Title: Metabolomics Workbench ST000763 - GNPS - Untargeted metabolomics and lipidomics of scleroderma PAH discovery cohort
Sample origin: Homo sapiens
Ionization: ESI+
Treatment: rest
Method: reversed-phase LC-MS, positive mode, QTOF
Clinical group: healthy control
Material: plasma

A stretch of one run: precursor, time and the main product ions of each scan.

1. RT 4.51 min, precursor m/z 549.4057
strong (>30%): 131.0866 133.0995 145.0977 157.1031 161.1320 183.1155 261.1629 317.1053 403.3009 467.2524 469.3546 489.2373 489.2529
medium (5-30%): 171.1116

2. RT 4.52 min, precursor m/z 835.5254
strong (>30%): 418.1578 594.2795 706.3749 762.4586 818.4892 818.5211
medium (5-30%): 219.1805 419.1711 544.2426 544.2771 566.2568 650.3322 744.4319 762.4284

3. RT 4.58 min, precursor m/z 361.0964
strong (>30%): 361.0928
medium (5-30%): 147.0243 215.1412 223.0522 240.9889 279.1092 279.1245 305.0273 305.0392
weak (<5%): 128.9547 163.0760 164.0860 165.0266 223.0412

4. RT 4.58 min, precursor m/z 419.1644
strong (>30%): 419.1676
medium (5-30%): 149.0224 275.1729 337.1838
weak (<5%): 57.0752 85.0967 127.1510 147.1270 148.1190 167.0354 245.1820 281.1240 363.1062 382.8691

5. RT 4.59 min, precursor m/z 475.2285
strong (>30%): 418.1635 419.1659 475.2277
medium (5-30%): 147.0230 148.0207 362.0989 363.1088
weak (<5%): 210.9895 229.0010

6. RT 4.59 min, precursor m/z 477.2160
strong (>30%): 335.1775 361.0963 417.1610
medium (5-30%): 215.1448 223.0525 271.2059 279.1147 305.0341 477.2101
weak (<5%): 213.1633 243.1768

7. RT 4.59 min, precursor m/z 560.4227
strong (>30%): 88.1138 560.4241
medium (5-30%): 88.0726 335.1814 361.2053 417.1519 417.1663 473.3142
weak (<5%): 102.0910 305.1303

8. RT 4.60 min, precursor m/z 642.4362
strong (>30%): 505.3531 625.3167 625.4077 642.4346
medium (5-30%): 105.0716 119.0860 239.2364 385.2930 487.3466 512.1908 513.1975 568.2429 569.2568
weak (<5%): 457.1352

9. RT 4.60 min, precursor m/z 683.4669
strong (>30%): 623.3163
medium (5-30%): 510.1909 511.1902 566.2624 567.2524 622.3156 683.4636

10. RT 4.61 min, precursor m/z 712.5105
strong (>30%): 88.1125 89.1187 621.3088 644.2913 694.3719
medium (5-30%): 88.0797 90.0945 624.3268 643.2812 677.4665
weak (<5%): 92.0739

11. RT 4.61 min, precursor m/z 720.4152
strong (>30%): 720.4148
medium (5-30%): 100.1137 621.3109
weak (<5%): 83.0871 509.1862 565.2495 718.1183

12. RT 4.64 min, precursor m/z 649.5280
strong (>30%): 184.0736 649.5228

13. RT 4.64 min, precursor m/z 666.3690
strong (>30%): 621.3097 666.3669
medium (5-30%): 509.1835 565.2474

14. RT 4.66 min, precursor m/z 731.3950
strong (>30%): 111.0910 643.2913 731.3947
medium (5-30%): 111.0549 184.0767 414.2931 463.3171 696.5620 714.5607 714.5828
weak (<5%): 641.2759 646.2921

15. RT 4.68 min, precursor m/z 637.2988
strong (>30%): 509.1843 565.2508 621.3111
medium (5-30%): 453.1226 581.2177 622.3324
weak (<5%): 335.1895

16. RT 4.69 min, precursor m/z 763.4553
strong (>30%): 143.1541 763.4542
medium (5-30%): 143.1183 703.3004

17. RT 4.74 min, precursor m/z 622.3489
strong (>30%): 509.1856 510.1893 566.2517
medium (5-30%): 223.0523 224.0552 271.2066 272.2098 279.1151 280.1182 335.1777 336.1814 453.1228 454.1267 565.2483

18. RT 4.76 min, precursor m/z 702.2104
strong (>30%): 355.0717 371.1027 429.0878 445.1210 702.2156
medium (5-30%): 223.0654 267.0000 281.0523 297.0840 341.0186 667.1790
weak (<5%): 207.0335 315.0922 644.3130

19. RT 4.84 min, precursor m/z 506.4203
strong (>30%): 88.0766 88.1134
medium (5-30%): 446.3696 471.2259

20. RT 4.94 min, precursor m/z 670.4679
strong (>30%): 625.3969 670.4645
medium (5-30%): 105.0678 129.0543 625.4363 653.4690
weak (<5%): 105.0747 119.0870 185.1044 519.3743 625.4197

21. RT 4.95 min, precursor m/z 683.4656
strong (>30%): 683.4642
medium (5-30%): 59.0641 622.3032 623.3268
weak (<5%): 511.1901 545.2888 610.2844 623.2816 623.4314 666.3410

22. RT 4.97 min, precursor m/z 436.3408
strong (>30%): 149.0230 436.3385
medium (5-30%): 84.0833 261.1438 279.1574 335.1774 391.2762 391.2953 419.3180
weak (<5%): 167.0314 275.1600

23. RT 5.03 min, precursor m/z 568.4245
strong (>30%): 568.4277
medium (5-30%): 400.2939
weak (<5%): 100.1140 133.0650 201.1626 209.1394 225.1630 399.3079 401.2945 427.4185

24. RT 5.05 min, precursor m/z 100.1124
strong (>30%): 55.0577 83.0875 100.1143
weak (<5%): 53.0422

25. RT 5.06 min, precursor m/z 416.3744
strong (>30%): 88.1148 255.1957 399.2520 399.3383
medium (5-30%): 88.0779 111.0437 119.0869 120.0913 129.0558 273.2045 348.2438 357.2498 416.3685
weak (<5%): 100.1202

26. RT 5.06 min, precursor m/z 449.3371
strong (>30%): 59.0634 449.3336

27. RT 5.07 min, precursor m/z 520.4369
strong (>30%): 88.0772 88.1120 503.2951 520.4351
medium (5-30%): 100.1169 133.0836 184.0795 377.1031 421.2576 433.1641
weak (<5%): 184.0714 221.1390

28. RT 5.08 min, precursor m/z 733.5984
strong (>30%): 675.5425
medium (5-30%): 184.0729 733.5953

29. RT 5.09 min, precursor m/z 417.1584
strong (>30%): 357.2483 417.1586
medium (5-30%): 57.0755 83.0511 147.1219 162.9445 271.2085 335.1750 361.0964

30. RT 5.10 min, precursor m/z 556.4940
strong (>30%): 100.1136 113.0958 133.0840 212.2033 371.2285 539.4195
medium (5-30%): 89.0632 95.0858 177.1088

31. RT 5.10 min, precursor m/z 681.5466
strong (>30%): 621.3154 681.5521
medium (5-30%): 498.4901 565.2446 622.4781
weak (<5%): 59.0626 271.2118 335.1746 468.4633 474.4650 509.1866

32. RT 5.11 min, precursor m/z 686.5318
strong (>30%): 184.0734 638.4553 675.5302 675.5576 686.5372
medium (5-30%): 474.4633 480.4169 514.4495 669.4288 676.5411
weak (<5%): 88.1167

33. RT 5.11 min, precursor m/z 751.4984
strong (>30%): 751.5042
medium (5-30%): 184.0728 568.4454 692.4241
weak (<5%): 131.0896

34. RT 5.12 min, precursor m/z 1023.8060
strong (>30%): 519.5004 675.5436 697.5217 697.5430 1005.6442 1023.7950
medium (5-30%): 184.0736 262.2476 518.5029 843.5834 843.6224 1005.6755
weak (<5%): 681.5486 698.5364

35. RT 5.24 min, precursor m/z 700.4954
strong (>30%): 700.4930
medium (5-30%): 184.0736 495.4346 517.4185 641.4216
weak (<5%): 124.9984 146.9819 641.4598 665.5045 683.1978 683.4163

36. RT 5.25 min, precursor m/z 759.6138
strong (>30%): 701.5596
medium (5-30%): 184.0733

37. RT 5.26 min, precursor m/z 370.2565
strong (>30%): 361.2520 370.2606
medium (5-30%): 162.9443
weak (<5%): 86.0999 118.9205 222.0093 262.2568

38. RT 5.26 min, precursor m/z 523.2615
strong (>30%): 159.0806 523.2625
medium (5-30%): 107.0508 131.0844 159.0218 215.0826
weak (<5%): 131.0493 141.0676 144.0535 145.0626 253.1228

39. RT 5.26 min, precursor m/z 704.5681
strong (>30%): 704.5701
medium (5-30%): 184.0738 185.0771 186.0788
weak (<5%): 187.0809 686.5560

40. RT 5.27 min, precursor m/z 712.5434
strong (>30%): 184.0744 664.4706 701.5641 712.5364
medium (5-30%): 100.1125 540.4745 653.4796 664.4998 702.5690
weak (<5%): 529.4769

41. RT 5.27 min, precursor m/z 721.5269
strong (>30%): 622.3527
medium (5-30%): 621.3484

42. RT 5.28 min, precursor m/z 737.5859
strong (>30%): 184.0724 737.5810
medium (5-30%): 621.3243 679.5081 679.5355
weak (<5%): 100.1138 117.1064 185.0799 621.3120 621.3754 678.5088 679.4816 723.5372

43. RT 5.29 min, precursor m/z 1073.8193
strong (>30%): 723.5400 1073.8251
medium (5-30%): 664.4633

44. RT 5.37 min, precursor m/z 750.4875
strong (>30%): 750.4898
medium (5-30%): 100.1139 567.4998 691.4871
weak (<5%): 184.0706 253.1205 539.2574 566.4965 595.3172 651.3782 690.4368 692.5569 723.5287 723.5551

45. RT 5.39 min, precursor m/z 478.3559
strong (>30%): 88.0775 88.1136 478.3529

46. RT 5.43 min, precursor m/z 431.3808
strong (>30%): 431.3803
medium (5-30%): 163.1101 165.0900 167.0676 167.0960 403.3391
weak (<5%): 137.1091 166.0953 166.1113 206.1180 371.2537 375.3120 395.3576 413.3790

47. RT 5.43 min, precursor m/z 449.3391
strong (>30%): 59.0631 449.3403
weak (<5%): 71.0915 432.1760

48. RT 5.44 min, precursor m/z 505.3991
strong (>30%): 505.3987
medium (5-30%): 59.0603
weak (<5%): 59.0699 115.0849 392.2394

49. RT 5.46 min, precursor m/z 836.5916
strong (>30%): 778.5383 836.5945
medium (5-30%): 184.0731

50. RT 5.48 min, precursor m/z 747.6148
strong (>30%): 184.0735 689.5583

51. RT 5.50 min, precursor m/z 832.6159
strong (>30%): 774.5655
medium (5-30%): 184.0738 647.4459 687.4838 750.5668
weak (<5%): 563.3638 786.5739

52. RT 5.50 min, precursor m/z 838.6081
strong (>30%): 780.5530
medium (5-30%): 184.0730 838.6090
weak (<5%): 753.5262

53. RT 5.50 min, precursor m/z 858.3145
strong (>30%): 858.3192
medium (5-30%): 100.1124 776.5237
weak (<5%): 184.0749

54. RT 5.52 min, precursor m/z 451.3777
strong (>30%): 352.3556 451.3787
medium (5-30%): 57.0731 59.0635 151.0816 165.0930 177.0934 261.1858 279.1971 335.2577 368.1712 373.3133 391.3220 409.3289

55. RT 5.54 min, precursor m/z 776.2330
strong (>30%): 355.0685 371.0996 593.4518 617.1762 776.2342
medium (5-30%): 184.0740 281.0509 429.0941 445.1191 503.1141 717.4517 730.5373 741.1962 752.5129

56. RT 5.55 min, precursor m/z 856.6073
strong (>30%): 184.0724 798.5555
medium (5-30%): 542.3026 550.3521 628.2734 633.4268 633.4456 673.4547 694.4607 713.5212 752.5488 755.5435 796.4945 826.5231

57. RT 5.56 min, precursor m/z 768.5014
strong (>30%): 184.0742 768.5023
medium (5-30%): 310.3107 709.4239
weak (<5%): 162.9600 361.2673

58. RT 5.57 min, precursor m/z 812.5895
strong (>30%): 754.5352
medium (5-30%): 184.0719 450.3024 576.5044 626.5327 627.5089 627.5404 752.5154 806.5017
weak (<5%): 730.5331 806.5498

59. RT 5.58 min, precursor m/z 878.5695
strong (>30%): 878.5668
medium (5-30%): 184.0730 518.4899 536.4997 601.5189 698.5473 860.6017
weak (<5%): 264.2672 506.4850 715.4236 774.5168 805.5386 818.5035 819.4677

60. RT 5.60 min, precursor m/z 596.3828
strong (>30%): 439.2082 495.2685 551.3284 596.3870
medium (5-30%): 327.0769 383.1395
